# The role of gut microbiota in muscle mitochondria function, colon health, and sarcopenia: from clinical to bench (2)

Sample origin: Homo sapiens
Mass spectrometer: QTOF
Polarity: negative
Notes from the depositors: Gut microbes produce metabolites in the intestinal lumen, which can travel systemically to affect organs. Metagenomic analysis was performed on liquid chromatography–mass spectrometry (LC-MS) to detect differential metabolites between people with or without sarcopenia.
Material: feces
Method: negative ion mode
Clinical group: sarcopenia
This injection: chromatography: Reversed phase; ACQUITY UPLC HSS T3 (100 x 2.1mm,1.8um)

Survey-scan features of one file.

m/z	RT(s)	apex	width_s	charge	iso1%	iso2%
238.969	732	7.0e2	5	-	-	-
177.957	732	3.4e2	5	-	-	-
634.890	732	3.1e2	6	-	-	-
768.863	732	3.0e2	10	-	-	-
476.962	733	4.6e2	4	-	-	-
316.978	733	4.5e2	9	-	-	-
379.961	733	8.0e2	9	-	-	-
190.980	733	4.6e2	4	-	-	-
263.035	733	4.3e2	4	-	-	-
270.974	734	9.0e2	13	-	-	-
372.885	734	4.5e2	10	-	-	-
395.274	734	3.0e2	6	-	-	-
204.000	734	8.5e2	7	-	-	-
274.917	734	7.2e2	10	-	-	-
370.890	734	4.5e2	9	-	-	-
239.945	734	4.1e2	7	-	-	-
254.997	734	3.2e2	4	-	-	-
176.986	735	7.5e2	14	-	-	-
361.988	735	7.2e2	10	-	-	-
381.957	735	5.4e2	8	-	-	-
231.978	735	4.4e2	7	-	-	-
510.906	735	3.8e2	4	-	-	-
221.024	735	3.6e2	4	-	-	-
212.902	735	6.5e2	8	-	-	-
194.989	735	3.2e2	4	-	-	-
232.869	735	3.0e2	3	-	-	-
352.917	736	9.3e2	8	-	-	-
101.002	736	4.5e2	9	-	-	-
214.896	736	6.0e2	8	-	-	-
215.901	736	4.8e2	5	-	-	-
129.870	737	6.1e2	5	-	-	-
981.015	737	4.5e2	15	-	-	-
197.962	737	3.5e2	4	-	-	-
61.989	737	1.2e3	7	-	-	-
103.977	737	5.9e2	6	-	-	-
188.882	737	5.4e2	7	-	-	-
178.950	737	4.6e2	7	-	-	-
213.905	738	5.2e2	7	-	-	-
254.948	738	1.0e3	8	-	-	-
194.956	738	9.9e2	8	-	-	-
240.924	738	8.6e2	5	-	-	-
148.968	738	6.1e2	9	-	-	-
127.874	738	4.8e2	7	-	-	-
242.921	738	4.0e2	3	-	-	-
150.938	739	5.3e2	10	-	-	-
114.949	739	3.5e2	4	-	-	-
276.930	739	5.5e2	8	-	-	-
206.975	739	4.3e2	4	-	-	-
232.872	739	3.7e2	2	-	-	-
172.830	739	3.6e2	2	-	-	-
190.978	739	3.3e2	3	-	-	-
141.937	740	6.9e2	4	-	-	-
218.876	740	6.6e2	3	-	-	-
170.833	740	4.9e2	3	-	-	-
186.886	740	4.3e2	11	-	-	-
145.865	740	1.0e3	4	-	-	-
191.857	740	9.4e2	4	-	-	-
189.861	740	8.7e2	5	-	-	-
216.880	740	7.5e2	3	-	-	-
147.861	740	5.3e2	2	-	-	-
135.896	740	4.6e2	12	-	-	-
168.835	740	3.9e2	4	-	-	-
193.855	740	3.7e2	4	-	-	-
179.910	741	5.9e2	3	-	-	-
259.816	741	9.1e2	2	-	-	-
154.869	741	6.1e2	6	-	-	-
168.913	742	1.2e3	6	-	-	-
955.967	742	8.6e2	6	-	-	-
170.910	742	6.6e2	5	-	-	-
94.981	742	5.3e2	5	-	-	-
157.863	742	4.3e2	8	-	-	-
208.825	742	4.0e2	6	-	-	-
172.842	742	3.5e2	2	-	-	-
173.886	742	6.0e2	3	-	-	-
172.881	742	5.7e2	15	-	-	-
146.866	742	5.4e2	2	-	-	-
144.869	742	5.1e2	2	-	-	-
163.839	742	4.5e2	3	-	-	-
192.850	742	3.5e2	2	-	-	-
193.816	743	1.2e3	20	-	-	-
190.853	743	9.8e2	6	-	-	-
166.835	743	8.1e2	6	-	-	-
171.889	743	8.0e2	3	-	-	-
198.808	743	7.5e2	8	-	-	-
158.847	743	7.2e2	21	-	-	-
92.929	743	6.0e2	3	-	-	-
196.811	743	5.5e2	7	-	-	-
134.868	743	5.1e2	19	-	-	-
253.846	743	4.0e2	9	-	-	-
250.873	743	3.3e2	4	-	-	-
295.735	743	3.3e2	3	-	-	-
97.932	744	9.7e2	12	-	-	-
200.905	744	3.9e2	14	-	-	-
110.984	744	2.8e2	2	-	-	-
216.854	744	8.3e2	9	-	-	-
297.732	744	4.2e2	12	-	-	-
243.790	744	3.7e2	14	-	-	-
198.907	745	1.1e3	17	-	-	-
241.793	745	6.6e2	8	-	-	-
217.870	745	5.5e2	4	-	-	-
182.930	745	3.5e2	6	-	-	-
216.880	745	5.1e2	8	-	-	-
201.905	745	4.8e2	15	-	-	-
280.867	745	4.3e2	4	-	-	-
983.990	745	3.6e2	30	-	-	-
161.914	745	3.2e2	5	-	-	-
277.891	745	3.0e2	2	-	-	-
245.895	746	9.3e2	5	-	-	-
115.921	746	4.9e2	18	-	-	-
179.910	746	3.9e2	5	-	-	-
141.016	747	5.2e2	14	-	-	-
59.015	748	3.9e2	4	-	-	-
201.834	748	3.9e2	5	-	-	-
232.974	748	3.1e2	6	-	-	-
141.937	749	4.5e2	6	-	-	-
232.874	749	3.7e2	10	-	-	-
170.911	749	3.6e2	8	-	-	-
281.247	750	3.1e2	6	-	-	-
173.013	750	3.1e2	6	-	-	-
148.968	753	4.1e2	10	-	-	-
226.824	754	2.7e2	5	-	-	-
119.947	754	5.2e2	21	-	-	-
179.841	755	8.5e2	13	-	-	-
184.885	755	4.0e2	12	-	-	-
59.015	755	3.6e2	8	-	-	-
161.843	755	3.1e2	7	-	-	-
186.883	756	3.1e2	5	-	-	-
125.874	757	7.3e2	12	-	-	-
189.957	757	4.9e2	10	-	-	-
201.889	757	4.3e2	13	-	-	-
163.840	757	2.8e2	4	-	-	-
223.848	757	9.2e2	19	-	-	-
127.871	757	5.4e2	15	-	-	-
181.838	757	3.5e2	7	-	-	-
281.248	757	2.6e2	4	-	-	-
177.845	758	1.0e3	14	-	-	-
249.978	758	4.5e2	11	-	-	-
255.860	758	3.0e2	7	-	-	-
981.015	758	2.9e2	4	-	-	-
245.867	759	3.6e2	4	-	-	-
154.906	760	3.0e2	4	-	-	-
113.988	761	4.3e2	11	-	-	-
200.945	761	3.3e2	3	-	-	-
178.951	762	1.0e3	24	-	-	-
390.773	762	3.8e2	14	-	-	-
450.789	762	3.4e2	12	-	-	-
196.885	762	4.9e2	16	-	-	-
226.824	762	3.4e2	6	-	-	-
368.789	763	5.8e2	17	-	-	-
152.917	763	5.5e2	18	-	-	-
115.921	763	4.1e2	6	-	-	-
178.963	763	6.4e2	5	-	-	-
87.926	763	4.3e2	23	-	-	-
488.737	763	3.4e2	10	-	-	-
179.882	764	1.1e3	11	-	-	-
212.901	764	4.6e2	23	-	-	-
259.838	764	3.4e2	6	-	-	-
332.837	764	3.0e2	7	-	-	-
352.823	764	9.7e2	16	-	-	-
238.888	764	6.3e2	20	-	-	-
336.857	764	5.7e2	23	-	-	-
196.924	764	3.9e2	12	-	-	-
346.814	765	5.3e2	9	-	-	-
272.829	765	4.3e2	6	-	-	-
101.925	765	4.1e2	5	-	-	-
209.902	765	3.6e2	6	-	-	-
95.952	765	3.5e2	15	-	-	-
150.938	766	7.6e2	23	-	-	-
245.863	766	3.4e2	3	-	-	-
472.771	766	3.4e2	5	-	-	-
503.701	766	5.2e2	18	-	-	-
243.845	767	6.8e2	21	-	-	-
384.760	767	4.4e2	18	-	-	-
257.924	767	4.1e2	21	-	-	-
234.871	767	3.7e2	7	-	-	-
218.905	767	3.5e2	14	-	-	-
314.875	767	5.3e2	24	-	-	-
270.829	768	9.1e2	27	-	-	-
329.841	768	7.7e2	28	-	-	-
168.911	768	3.6e2	20	-	-	-
118.942	768	3.1e2	11	-	-	-
514.892	768	2.7e2	4	-	-	-
367.788	768	6.8e2	23	-	-	-
249.840	768	4.9e2	6	-	-	-
374.805	769	5.4e2	30	-	-	-
183.877	769	4.6e2	32	-	-	-
248.845	770	7.3e2	18	-	-	-
272.827	770	3.5e2	8	-	-	-
250.846	770	4.2e2	16	-	-	-
345.808	771	4.4e2	9	-	-	-
251.846	771	2.9e2	4	-	-	-
218.886	771	4.2e2	14	-	-	-
383.755	771	3.2e2	4	-	-	-
200.945	771	3.2e2	3	-	-	-
181.937	772	2.5e2	4	-	-	-
389.769	772	7.2e2	23	-	-	-
245.843	773	4.8e2	16	-	-	-
180.831	773	4.2e2	47	-	-	-
287.831	773	5.0e2	26	-	-	-
265.918	773	3.4e2	10	-	-	-
203.857	775	4.9e2	44	-	-	-
61.989	777	4.1e2	3	-	-	-
198.808	778	3.3e2	7	-	-	-
273.829	778	3.0e2	6	-	-	-
172.881	778	2.8e2	10	-	-	-
514.891	778	2.4e2	4	-	-	-
405.827	779	4.8e2	26	-	-	-
305.881	779	2.7e2	3	-	-	-
368.789	780	3.2e2	3	-	-	-
955.967	780	2.8e2	8	-	-	-
238.886	780	4.0e2	8	-	-	-
249.840	781	4.1e2	5	-	-	-
113.989	781	3.4e2	4	-	-	-
272.827	781	2.7e2	4	-	-	-
305.797	781	5.2e2	26	-	-	-
118.942	781	3.1e2	2	-	-	-
198.907	781	3.1e2	5	-	-	-
221.825	782	5.7e2	11	-	-	-
192.958	783	3.0e2	4	-	-	-
273.827	783	2.7e2	5	-	-	-
983.988	783	2.6e2	6	-	-	-
223.822	785	3.7e2	18	-	-	-
185.875	785	3.2e2	5	-	-	-
130.943	785	2.9e2	3	-	-	-
226.824	786	3.3e2	4	-	-	-
272.888	786	2.5e2	3	-	-	-
221.824	787	5.8e2	10	-	-	-
305.881	788	3.0e2	5	-	-	-
247.864	789	3.4e2	5	-	-	-
195.769	790	3.8e2	3	-	-	-
983.990	790	2.3e2	4	-	-	-
113.989	790	2.5e2	2	-	-	-
200.945	791	3.4e2	21	-	-	-
181.937	791	4.0e2	18	-	-	-
124.891	791	3.9e2	12	-	-	-
178.962	792	3.6e2	5	-	-	-
255.821	793	4.0e2	20	-	-	-
157.863	794	3.9e2	51	-	-	-
238.888	794	3.6e2	9	-	-	-
245.866	797	8.4e2	51	-	-	-
393.892	797	3.6e2	12	-	-	-
149.917	799	2.7e2	5	-	-	-
168.913	799	2.8e2	4	-	-	-
200.945	799	2.6e2	7	-	-	-
247.866	800	3.0e2	12	-	-	-
257.819	801	3.6e2	21	-	-	-
217.860	801	3.6e2	4	-	-	-
267.935	802	2.9e2	3	-	-	-
228.907	804	3.3e2	5	-	-	-
181.937	806	3.2e2	6	-	-	-
124.891	807	5.1e2	40	-	-	-
203.857	808	2.7e2	3	-	-	-
180.831	808	3.2e2	7	-	-	-
119.947	809	3.3e2	9	-	-	-
185.875	810	4.1e2	22	-	-	-
211.905	810	2.5e2	6	-	-	-
113.989	811	3.2e2	4	-	-	-
192.932	811	2.9e2	11	-	-	-
183.877	812	4.3e2	22	-	-	-
150.938	812	3.4e2	10	-	-	-
329.840	812	3.1e2	4	-	-	-
207.967	812	4.6e2	41	-	-	-
168.913	813	3.3e2	8	-	-	-
59.015	813	3.6e2	8	-	-	-
203.858	814	3.3e2	3	-	-	-
270.915	814	2.7e2	4	-	-	-
117.020	815	4.2e2	6	-	-	-
194.955	815	3.3e2	8	-	-	-
305.881	815	2.2e2	5	-	-	-
146.939	816	3.4e2	12	-	-	-
87.926	817	3.8e2	21	-	-	-
180.830	817	2.9e2	4	-	-	-
195.906	818	3.7e2	38	-	-	-
228.907	818	2.8e2	4	-	-	-
393.893	819	3.3e2	24	-	-	-
223.821	819	3.0e2	3	-	-	-
113.989	820	2.8e2	9	-	-	-
305.797	820	2.7e2	5	-	-	-
329.842	821	2.7e2	5	-	-	-
147.946	823	3.1e2	4	-	-	-
59.015	823	3.5e2	13	-	-	-
217.861	823	2.5e2	5	-	-	-
180.832	824	2.9e2	3	-	-	-
183.878	824	3.7e2	9	-	-	-
250.980	825	3.1e2	4	-	-	-
204.864	826	3.6e2	23	-	-	-
194.956	827	3.7e2	6	-	-	-
150.938	829	3.0e2	6	-	-	-
329.843	829	2.4e2	4	-	-	-
192.932	830	3.3e2	3	-	-	-
157.863	831	3.2e2	6	-	-	-
181.938	831	2.9e2	6	-	-	-
217.861	832	2.4e2	3	-	-	-
267.937	832	5.6e2	24	-	-	-
168.914	832	3.7e2	5	-	-	-
99.926	832	3.6e2	3	-	-	-
203.858	832	3.5e2	11	-	-	-
173.962	832	2.6e2	6	-	-	-
223.822	836	2.5e2	4	-	-	-
115.040	838	4.1e2	6	-	-	-
